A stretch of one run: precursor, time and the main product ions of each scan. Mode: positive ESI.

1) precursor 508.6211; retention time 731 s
strong (>30%): 256.264 284.297 506.567 257.263 284.334 329.975 371.156 167.146 242.285 235.123 210.117 495.493 254.236 505.520 288.835 368.393 377.014 144.924

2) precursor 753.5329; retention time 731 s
strong (>30%): 685.440 686.439
medium (5-30%): 750.523 709.374 751.534 687.439 749.539 711.381 645.434 663.445 724.260 420.252 495.295 683.434 216.927 419.249 547.741 713.966

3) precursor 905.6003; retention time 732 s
strong (>30%): 837.475 226.951 838.481 839.486
medium (5-30%): 245.101 583.249 430.914 249.164 243.119 840.487 362.928 581.239 770.843 634.876 241.180 685.427 702.862 824.356

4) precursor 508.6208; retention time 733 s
strong (>30%): 256.259 257.268 109.106 489.514 284.295 226.949 439.139 372.164 504.983 285.296 305.054 239.030 369.207 260.124 146.122 270.316 442.257 267.897

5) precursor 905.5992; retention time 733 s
strong (>30%): 837.480 838.476 226.950 839.489 583.250
medium (5-30%): 241.176 498.903 581.247 566.881 362.927 685.436 840.498 271.004 770.853 903.560 768.627 158.964 245.167

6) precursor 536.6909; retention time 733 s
strong (>30%): 282.316 492.552 481.258 527.230 363.691 408.786 317.791 479.544 252.276 284.292 533.838 363.799 226.952 318.802 534.551 284.334 294.268 364.785

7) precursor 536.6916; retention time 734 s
strong (>30%): 270.323 493.558 318.787 226.953 333.945 453.807 160.965 533.369 459.177 447.256 284.288 284.332 332.143 265.957 520.546 533.412 254.280 466.778

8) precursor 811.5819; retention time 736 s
strong (>30%): 146.116 583.250
medium (5-30%): 555.222 589.481 584.254 556.225 645.438 147.122 291.188 351.248 270.988 590.481 796.770 644.424 585.252 230.994 369.238 125.936

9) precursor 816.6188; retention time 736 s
strong (>30%): 812.461 589.478 813.458 590.478 230.993 226.949 617.877 291.202 353.272 813.656 814.635 249.002 341.048 814.453
medium (5-30%): 351.249 585.262 354.284 233.226

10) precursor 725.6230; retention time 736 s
strong (>30%): 685.436 686.438
medium (5-30%): 687.443
weak (<5%): 722.460

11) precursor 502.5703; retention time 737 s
strong (>30%): 226.953 500.515 437.247 363.930 184.892 483.659 499.257 278.144 499.303 467.300
medium (5-30%): 158.970 301.167 438.240 405.310 499.210 172.116 362.930 294.935

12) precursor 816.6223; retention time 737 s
strong (>30%): 585.260 589.479 590.485 814.563 226.953 814.661 351.246 522.594 812.467 555.230 813.670 750.503 353.266 591.482 133.026 815.061
medium (5-30%): 519.442 236.211

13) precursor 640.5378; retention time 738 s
strong (>30%): 569.301 638.675 636.824 162.109 311.920 333.161 539.576 99.081 283.269 580.654 637.406 603.054 298.273 363.924 637.532 367.017 492.545 570.513

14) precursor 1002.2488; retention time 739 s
strong (>30%): 522.597 523.600
medium (5-30%): 494.564 337.104 505.354 480.510 238.172 838.475 244.961 770.858 252.880 226.950 315.963 373.203 644.432 446.322 837.481 456.844

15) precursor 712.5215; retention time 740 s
strong (>30%): 644.429 645.432
medium (5-30%): 708.515 646.437 495.265 664.460 235.128 663.452 647.440 496.262
weak (<5%): 515.899 709.508 114.039 366.303 329.248 185.116 439.294 213.008

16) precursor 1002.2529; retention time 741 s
strong (>30%): 522.596 523.601
medium (5-30%): 644.433 226.954 337.107 837.471 494.564 495.574 982.238 524.617 864.392 575.464 465.291 281.929 148.919 345.080 763.531 1000.646

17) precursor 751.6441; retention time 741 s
strong (>30%): 749.505 226.954 709.380 495.296 644.426 711.388
medium (5-30%): 710.382 382.268 309.250 685.441 686.181 749.285 352.253 685.493 234.175 423.256 747.593 523.617

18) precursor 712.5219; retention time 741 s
strong (>30%): 644.427
medium (5-30%): 645.430 647.438 646.425 708.501 495.268 710.502 551.324 664.455 663.451 507.125 372.177
weak (<5%): 404.917 208.022 312.288 496.266 539.519 440.209

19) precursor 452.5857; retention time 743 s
strong (>30%): 261.026 380.739 188.983 368.140 158.964 236.118 260.120 393.208 300.706

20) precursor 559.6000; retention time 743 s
strong (>30%): 218.919 529.350 556.497 557.493 551.317 130.967 482.448 125.048 508.538 557.338 427.128 406.214 519.778 352.890 328.713 511.041 555.437 381.171

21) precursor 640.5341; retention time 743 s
strong (>30%): 566.826 300.234 513.432 637.691 137.132 227.129 588.328 288.938 571.469 283.277 483.511 626.440 473.148 606.397 570.314 637.634 122.057 500.296

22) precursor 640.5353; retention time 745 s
strong (>30%): 637.402 520.587 275.084 283.263 310.338 640.536 282.889 577.433 362.928 158.962 226.956 371.168 504.977 569.321 282.327 369.195 483.526 517.210

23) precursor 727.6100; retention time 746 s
strong (>30%): 685.436 686.437
medium (5-30%): 687.441 644.423 688.459 311.248 725.700 226.947 663.436 657.116 325.210 203.047 679.562 235.135 669.632 321.242 591.420
weak (<5%): 227.127

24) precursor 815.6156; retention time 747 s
strong (>30%): 230.990 353.271 813.660 226.953 589.478 291.194
medium (5-30%): 812.792 495.561 644.426 591.488 812.457 341.054 752.529 645.430 220.926 494.564 528.923 227.956

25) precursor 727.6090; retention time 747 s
strong (>30%): 685.435 686.441
medium (5-30%): 687.441
weak (<5%): 706.478 688.461 692.818 420.890 311.294 231.976 226.950 685.553 723.576 658.386 232.904 270.978 135.049 593.396 598.449

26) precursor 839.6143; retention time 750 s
strong (>30%): 837.476 226.950
medium (5-30%): 634.872 430.913 498.897 583.248 581.234 362.926 702.865 566.886 770.854 584.253 585.448
weak (<5%): 644.427 158.961 270.980 582.241 586.251

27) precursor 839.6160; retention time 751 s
strong (>30%): 839.615 226.984 837.602
medium (5-30%): 583.337 702.964 430.979 566.969 584.347 227.989 582.332 362.986 581.319 158.986
weak (<5%): 509.294 837.705 242.955 510.286 522.665

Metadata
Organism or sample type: Cyanobacteria
Mass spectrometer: maXis
Preparation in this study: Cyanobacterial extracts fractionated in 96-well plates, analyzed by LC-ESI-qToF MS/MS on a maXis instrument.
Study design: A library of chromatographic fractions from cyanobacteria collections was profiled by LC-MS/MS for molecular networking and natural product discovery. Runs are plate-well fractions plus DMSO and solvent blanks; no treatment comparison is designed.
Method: LC-ESI-qToF MS/MS, maXis
Title: Cyanobacteria
Accession: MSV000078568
